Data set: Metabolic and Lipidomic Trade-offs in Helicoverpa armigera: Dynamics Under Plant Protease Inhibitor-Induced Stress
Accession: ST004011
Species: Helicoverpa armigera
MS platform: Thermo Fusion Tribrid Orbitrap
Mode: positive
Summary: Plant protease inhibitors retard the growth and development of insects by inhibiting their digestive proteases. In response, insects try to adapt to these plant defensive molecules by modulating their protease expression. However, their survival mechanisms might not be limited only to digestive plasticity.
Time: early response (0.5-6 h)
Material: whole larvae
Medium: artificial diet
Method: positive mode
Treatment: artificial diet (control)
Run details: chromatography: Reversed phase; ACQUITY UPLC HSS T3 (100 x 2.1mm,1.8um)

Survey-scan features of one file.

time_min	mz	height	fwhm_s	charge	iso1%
2.64	611.309	1.7e5	28	-	-
2.64	545.326	1.7e5	23	-	-
2.64	347.217	1.6e5	21	-	-
2.64	438.340	1.5e5	14	-	-
2.64	373.292	9.3e4	18	-	-
2.64	626.280	9.3e4	9	-	-
2.64	315.155	7.5e4	12	-	-
2.64	336.309	4.7e4	41	-	-
2.64	312.163	4.5e4	37	-	-
2.64	1023.560	4.1e4	11	-	-
2.67	355.282	5.0e5	18	1	23
2.67	330.346	3.9e5	16	-	-
2.67	330.349	1.8e5	14	-	-
2.67	410.408	6.5e4	16	-	-
2.67	396.342	6.1e4	12	-	-
2.67	412.340	5.8e4	32	-	-
2.67	658.228	5.7e4	23	-	-
2.67	349.233	5.5e4	16	-	-
2.67	493.290	5.5e4	11	-	-
2.67	621.297	5.1e4	14	-	-
2.70	634.449	9.8e4	14	-	-
2.70	678.292	8.6e4	25	-	-
2.70	1026.599	5.1e4	7	-	-
2.70	1050.587	4.6e4	14	-	-
2.70	430.350	4.5e4	11	-	-
2.73	546.352	3.2e5	23	1	47
2.73	352.316	1.6e5	14	1	21
2.73	590.241	1.4e5	18	-	-
2.73	275.199	1.1e5	16	-	-
2.73	533.337	9.5e4	32	-	-
2.73	525.250	7.8e4	18	1	34
2.73	816.622	7.3e4	12	1	65
2.73	308.228	7.0e4	25	-	-
2.73	332.122	6.4e4	9	-	-
2.73	328.561	6.0e4	9	-	-
2.73	377.287	5.6e4	12	-	-
2.73	329.207	5.4e4	12	-	-
2.73	394.327	5.3e4	11	-	-
2.73	740.262	4.1e4	14	-	-
2.73	343.220	3.8e4	14	-	-
2.76	395.274	8.9e5	18	1	26
2.76	838.552	4.4e5	27	1	60
2.76	394.314	8.3e4	12	-	-
2.76	322.272	5.8e4	11	-	-
2.79	532.352	6.2e5	25	1	31
2.79	485.287	4.7e5	18	-	-
2.79	507.269	3.7e5	14	-	-
2.79	531.332	2.6e5	21	1	40
2.79	411.248	2.5e5	18	1	28
2.79	523.242	1.7e5	14	-	-
2.79	302.303	1.5e5	18	1	24
2.79	860.535	1.1e5	16	1	59
2.79	590.423	1.0e5	14	-	-
2.79	397.303	1.0e5	14	1	25
2.79	546.397	9.8e4	14	1	27
2.79	518.337	8.2e4	28	1	32
2.79	555.289	7.1e4	11	-	-
2.79	333.261	5.5e4	12	-	-
2.79	529.325	5.4e4	11	-	-
2.79	365.264	5.2e4	16	-	-
2.79	521.255	4.6e4	14	-	-
2.81	509.276	2.8e5	28	1	32
2.81	401.227	2.4e5	14	1	35
2.81	319.222	1.7e5	12	1	21
2.81	539.316	1.7e5	12	1	34
2.81	506.417	1.1e5	12	1	30
2.81	409.191	5.8e4	18	-	-
2.81	652.211	4.6e4	23	-	-
2.81	231.158	3.9e4	7	-	-
2.84	279.230	5.2e5	19	1	19
2.84	379.245	1.9e5	16	1	28
2.84	326.376	1.3e5	12	-	-
2.84	417.201	1.2e5	12	1	24
2.84	423.282	8.1e4	11	-	-
2.84	805.510	5.9e4	11	1	51
2.87	284.329	9.2e5	16	1	21
2.87	353.264	3.9e5	12	1	20
2.87	369.238	5.5e4	9	-	-
2.87	281.246	4.0e4	32	-	-
2.90	328.283	7.9e5	14	1	22
2.90	297.240	3.5e5	23	1	21
2.90	300.324	2.7e5	16	1	23
2.90	341.204	1.3e5	18	1	23
2.90	534.351	1.1e5	12	1	41
2.90	272.257	8.2e4	14	-	-
2.90	502.370	7.4e4	14	1	38
2.90	853.535	5.4e4	20	-	-
2.90	496.293	4.2e4	14	-	-
2.90	926.615	3.9e4	16	-	-
2.93	374.257	7.2e5	12	1	26
2.93	836.534	2.2e5	9	1	50
2.93	973.620	1.6e5	9	1	35
2.93	313.272	1.1e5	23	1	27
2.93	496.371	9.8e4	14	-	-
2.93	1017.584	7.5e4	12	1	96
2.93	825.665	6.9e4	11	1	50
2.93	890.604	6.7e4	9	1	52
2.93	648.276	5.1e4	12	-	-
2.93	896.557	4.7e4	9	-	-
2.96	1013.648	4.9e5	9	1	49
2.96	400.376	4.5e5	27	1	30
2.96	991.666	2.7e5	9	1	43
2.96	1037.648	2.0e5	11	1	59
2.96	327.335	1.7e5	14	1	21
2.96	497.318	1.3e5	11	-	-
2.96	654.293	1.3e5	14	1	32
2.96	765.983	8.7e4	7	2	72
2.96	325.196	8.6e4	14	-	-
2.96	722.280	7.4e4	14	1	26
2.96	580.289	7.1e4	14	1	37
2.96	458.345	6.4e4	16	-	-
2.96	777.983	6.2e4	9	2	81
2.96	995.602	5.8e4	11	1	81
2.96	499.633	5.2e4	7	-	-
2.96	493.074	5.2e4	7	-	-
2.96	644.264	3.8e4	16	-	-
2.96	261.220	3.7e4	30	-	-
2.99	586.306	5.8e5	14	1	23
2.99	478.326	2.5e5	12	1	38
2.99	303.215	1.6e5	12	1	19
2.99	496.365	1.4e5	14	1	31
2.99	781.638	8.2e4	9	1	53
2.99	576.277	8.1e4	14	-	-
2.99	476.272	7.8e4	32	-	-
2.99	497.361	7.7e4	14	-	-
2.99	518.821	6.0e4	9	-	-
2.99	716.263	5.0e4	12	-	-
2.99	540.373	4.8e4	9	-	-
2.99	518.342	4.4e4	7	-	-
2.99	790.267	4.3e4	12	-	-
2.99	603.296	4.0e4	12	-	-
3.02	459.245	4.1e4	20	-	-
3.02	602.279	3.9e4	28	-	-
3.05	342.262	1.0e5	16	1	20
3.05	414.319	4.5e4	16	-	-
3.05	390.355	4.2e4	11	-	-
3.08	356.337	4.4e4	14	-	-
3.11	523.264	2.5e5	16	-	-
3.11	351.248	1.3e5	12	1	20
3.11	288.920	1.2e5	20	-	-
3.11	539.237	1.1e5	30	1	34
3.11	370.293	6.3e4	14	-	-
3.11	309.201	6.0e4	28	-	-
3.11	399.356	5.3e4	13	-	-
3.11	353.194	5.3e4	27	-	-
3.11	645.494	4.1e4	16	-	-
3.14	529.324	9.2e4	13	-	-
3.14	497.254	8.0e4	11	-	-
3.14	423.259	5.3e4	9	-	-
3.14	565.241	4.9e4	7	-	-
3.14	577.363	4.7e4	34	-	-
3.14	776.569	4.1e4	28	-	-
3.17	507.269	8.6e5	13	1	30
3.17	523.242	5.9e5	13	1	24
3.17	429.267	2.2e5	13	1	27
3.17	399.269	2.1e5	9	1	16
3.17	530.344	1.1e5	11	-	-
3.17	427.198	9.4e4	11	-	-
3.17	263.178	4.2e4	11	-	-
3.20	342.371	3.5e5	9	1	17
3.20	600.465	2.5e5	29	1	26
3.20	405.216	2.4e5	13	1	24
3.20	782.565	2.4e5	14	-	-
3.20	520.327	1.9e5	13	-	-
3.20	373.190	1.9e5	16	1	23
3.20	688.517	1.1e5	30	-	-
3.20	732.542	8.6e4	9	-	-
3.20	621.330	8.2e4	25	-	-
3.20	868.526	7.4e4	11	-	-
3.20	862.539	7.3e4	27	-	-
3.20	359.277	5.1e4	7	-	-
3.23	840.568	4.6e5	18	1	48
3.23	830.550	4.1e5	41	1	56
3.23	847.547	1.5e5	21	-	-
3.23	844.529	1.4e5	41	1	52
3.23	950.612	1.3e5	7	-	-
3.23	1063.664	1.2e5	14	1	87
3.23	674.291	1.1e5	13	-	-
3.23	663.449	1.0e5	5	-	-
3.23	920.614	8.5e4	13	-	-
3.23	1044.608	8.3e4	20	-	-
3.23	638.459	7.5e4	25	-	-
3.23	629.311	6.9e4	21	-	-
3.26	523.331	5.5e5	18	-	-
3.26	1133.666	3.9e5	14	1	44
3.26	791.998	3.3e5	14	2	90
3.26	928.631	3.0e5	11	1	50
3.26	839.000	2.8e5	14	2	96
3.26	680.308	2.7e5	34	-	-
3.26	522.396	2.4e5	14	-	-
3.26	606.305	1.9e5	20	-	-
3.26	602.293	1.5e5	11	-	-
3.26	541.324	1.5e5	13	-	-
3.26	496.356	1.4e5	14	-	-
3.26	877.695	1.3e5	13	1	76
3.26	1019.599	1.1e5	21	-	-
3.26	628.295	9.3e4	25	-	-
3.26	280.653	8.9e4	7	-	-
3.26	1021.615	8.8e4	11	1	82
3.26	419.253	7.8e4	39	-	-
3.26	851.679	6.0e4	16	-	-
3.26	498.254	5.9e4	13	-	-
3.26	489.813	5.8e4	46	-	-
3.26	793.504	5.4e4	11	-	-
3.26	311.220	4.3e4	43	-	-
3.29	1039.663	8.6e5	13	1	66
3.29	504.342	7.8e5	16	1	33
3.29	1066.180	5.6e5	9	1	23
3.29	328.319	3.4e5	16	1	17
3.29	344.314	2.8e5	20	-	-
3.29	556.438	2.4e5	30	1	37
3.29	1099.672	2.3e5	7	2	84
3.29	1032.149	1.5e5	9	-	-
3.29	437.264	1.1e5	30	-	-
3.29	869.985	8.6e4	11	-	-
3.29	202.076	7.3e4	11	-	-
3.29	307.188	3.9e4	14	-	-
3.32	1045.615	7.1e5	16	1	59
3.32	522.382	5.4e5	16	-	-
3.32	975.635	4.2e5	11	1	35
3.32	522.316	4.1e5	11	1	47
3.32	525.911	3.7e5	7	-	-
3.32	518.831	3.7e5	7	-	-
3.32	828.534	3.1e5	50	1	60
3.32	846.544	2.8e5	36	-	-
3.32	512.412	2.1e5	30	1	26
3.32	783.983	2.0e5	11	2	81
3.32	1054.683	2.0e5	9	2	118
3.32	667.510	1.4e5	13	-	-
3.32	997.617	1.4e5	14	1	72
3.32	1042.639	1.3e5	11	-	-
3.32	999.633	1.2e5	13	-	-
3.32	1052.671	1.2e5	11	2	150
3.32	523.318	1.2e5	11	-	-
3.32	1123.635	8.1e4	13	-	-
3.32	872.993	7.4e4	16	-	-
3.32	1032.651	7.0e4	9	-	-
3.32	1042.178	6.5e4	9	2	182
3.32	1158.126	6.0e4	14	-	-
3.35	959.604	6.1e5	11	1	51
3.35	1055.646	4.8e5	13	2	83
3.35	1044.656	2.9e5	11	2	148
3.35	1046.115	2.0e5	11	-	-
3.35	353.350	2.0e5	18	-	-
3.35	1081.653	1.8e5	13	1	78
3.35	544.836	1.5e5	18	-	-
3.35	1034.622	1.5e5	9	2	95
3.35	462.295	1.4e5	14	-	-
3.35	1089.641	1.3e5	9	-	-
3.35	1052.639	1.1e5	9	2	117
3.35	677.457	1.1e5	20	-	-
3.35	294.249	8.3e4	16	-	-
3.38	522.389	2.6e5	18	-	-
3.38	522.302	2.0e5	14	-	-
3.38	794.974	1.9e5	16	2	101
3.38	480.322	1.3e5	11	-	-
3.38	981.586	1.2e5	11	-	-
3.38	828.968	9.0e4	11	2	93
3.38	828.507	7.4e4	13	-	-
3.41	868.526	7.6e4	11	-	-
3.41	1113.601	6.2e4	12	-	-
3.41	261.219	4.5e4	18	-	-
3.41	287.312	3.8e4	7	-	-
3.44	293.245	3.4e5	18	-	-
3.44	468.386	2.5e5	28	1	26
3.44	592.257	1.7e5	32	-	-
3.44	844.599	1.4e5	16	1	56
3.44	358.329	9.0e4	14	-	-
3.44	566.390	8.7e4	27	-	-
3.44	398.230	7.0e4	12	-	-
3.44	586.239	6.5e4	30	-	-
3.44	654.226	5.2e4	23	-	-
3.47	852.531	1.2e5	32	1	58
3.47	656.469	7.2e4	20	-	-
3.47	448.336	6.7e4	9	-	-
3.47	291.215	4.6e4	20	-	-
3.47	354.354	4.4e4	21	-	-
3.47	310.308	3.7e4	14	-	-
3.50	344.350	2.7e5	14	1	24
3.50	346.329	2.4e5	30	1	21
3.50	826.518	1.1e5	44	1	40
3.50	461.284	9.4e4	57	-	-
3.50	388.340	6.0e4	12	-	-
3.50	423.272	5.9e4	9	-	-
3.53	444.365	6.2e5	14	1	33
3.53	424.360	2.5e5	25	1	24
3.53	312.324	2.3e5	29	1	28
3.53	347.196	2.1e5	19	1	28
3.53	954.647	1.5e5	14	-	-
3.53	354.298	1.3e5	25	1	21
3.53	977.634	7.4e4	20	-	-
3.53	394.293	4.8e4	16	-	-
3.56	455.283	2.3e5	18	1	24
3.56	850.516	1.0e5	34	-	-
3.56	353.277	8.0e4	18	-	-
3.56	511.826	5.7e4	19	-	-
3.56	523.269	5.3e4	16	-	-
3.56	843.613	4.8e4	7	-	-
3.59	1047.146	1.2e5	14	2	107
3.59	449.275	1.1e5	12	-	-
3.59	890.617	6.2e4	18	1	66
3.59	259.204	4.5e4	16	-	-
3.62	524.268	4.2e5	37	1	26
3.62	351.178	3.5e5	19	1	25
3.62	311.247	1.2e5	18	-	-
3.62	748.296	1.1e5	36	-	-
3.62	291.230	1.1e5	19	1	26
3.62	816.505	1.0e5	14	-	-
3.62	910.634	9.4e4	11	1	56
3.62	1096.600	8.3e4	14	1	51
3.62	955.649	7.8e4	16	-	-
3.62	363.308	7.4e4	34	-	-
3.62	319.188	7.2e4	12	-	-
3.62	485.259	6.9e4	23	-	-
3.62	1025.549	5.8e4	25	-	-
3.62	601.468	5.3e4	21	-	-
3.62	449.266	5.0e4	11	-	-
3.62	912.599	4.9e4	18	-	-
3.62	401.379	4.8e4	21	-	-
3.62	564.257	4.2e4	16	-	-
3.62	518.336	3.7e4	23	-	-
3.65	640.392	5.3e5	21	1	35
3.65	1007.522	4.6e5	12	1	66
3.65	986.593	2.6e5	11	1	62
3.65	467.276	2.5e5	14	1	35
3.65	1044.587	1.4e5	12	1	43
3.65	964.585	1.2e5	11	1	50
3.65	1002.598	1.0e5	16	1	76
3.65	1029.115	9.4e4	9	-	-
3.65	980.616	8.3e4	12	1	54
3.65	917.581	7.2e4	9	1	54
3.65	660.243	6.9e4	32	-	-
3.65	591.256	6.4e4	12	-	-
3.65	506.326	5.1e4	12	-	-
3.65	722.213	4.5e4	12	-	-
3.65	670.279	4.5e4	28	-	-
3.65	728.230	4.2e4	25	-	-
3.65	584.391	3.8e4	18	-	-
3.68	991.548	6.4e5	12	1	69
3.68	570.349	2.1e5	14	1	29
3.68	573.386	1.7e5	20	1	29
3.68	485.307	1.3e5	12	-	-
3.68	543.339	1.1e5	21	-	-
3.68	502.334	9.6e4	12	-	-
3.68	485.304	8.8e4	18	-	-
3.68	523.233	8.0e4	20	-	-
3.68	507.289	5.6e4	7	-	-
3.68	385.151	5.3e4	14	-	-
3.68	252.048	5.2e4	12	-	-
3.68	558.339	4.1e4	20	-	-
3.71	516.329	5.1e5	18	1	31
3.71	815.502	1.7e5	14	-	-
3.71	354.334	1.4e5	25	-	-
3.71	809.512	1.0e5	9	-	-
3.71	742.278	7.8e4	37	-	-
3.71	333.167	7.8e4	14	-	-
3.71	251.045	7.6e4	12	-	-
3.71	613.381	6.1e4	20	-	-
3.71	456.402	5.9e4	16	-	-
3.71	335.183	4.7e4	11	-	-
3.71	1013.602	4.5e4	5	-	-
3.71	311.292	4.1e4	16	-	-
3.71	582.228	4.0e4	28	-	-
3.73	330.298	1.7e5	14	1	20
3.76	539.368	6.1e4	14	1	41
3.79	695.409	6.1e4	12	1	54
3.82	324.287	8.5e5	14	1	25
3.82	532.334	2.2e5	14	-	-
3.82	346.269	2.0e5	14	1	29
3.82	842.583	1.5e5	12	1	48
3.82	533.337	1.3e5	70	-	-
3.82	690.453	5.6e4	14	1	60
3.82	864.565	4.3e4	14	-	-
3.82	1016.614	4.2e4	20	-	-
3.82	583.321	4.1e4	12	-	-
3.85	452.370	1.2e5	16	-	-
3.85	343.220	1.0e5	18	-	-
3.85	380.335	9.5e4	28	1	21
3.85	703.472	8.5e4	34	1	46
3.85	281.246	5.5e4	25	-	-
3.85	479.194	5.0e4	14	-	-
3.85	299.256	4.7e4	53	-	-
3.88	432.402	5.4e4	16	-	-
3.97	336.309	5.1e4	46	-	-
3.97	411.207	4.0e4	18	-	-
4.00	372.345	5.3e4	39	-	-
4.00	686.501	3.9e4	12	-	-
4.03	1007.522	2.9e5	12	1	65
4.03	541.331	8.3e4	14	1	33
4.03	554.402	5.8e4	12	1	42
4.06	414.355	3.9e5	16	1	28
4.06	992.552	3.2e5	14	1	37
4.06	526.407	1.2e5	16	1	28
4.06	674.435	7.5e4	36	1	50
4.06	536.376	6.3e4	12	-	-
4.06	275.256	5.4e4	16	-	-
4.06	642.475	3.9e4	14	-	-
4.09	614.480	2.5e5	29	1	34
4.09	376.316	2.3e5	21	1	25
4.09	336.324	1.8e5	21	1	29
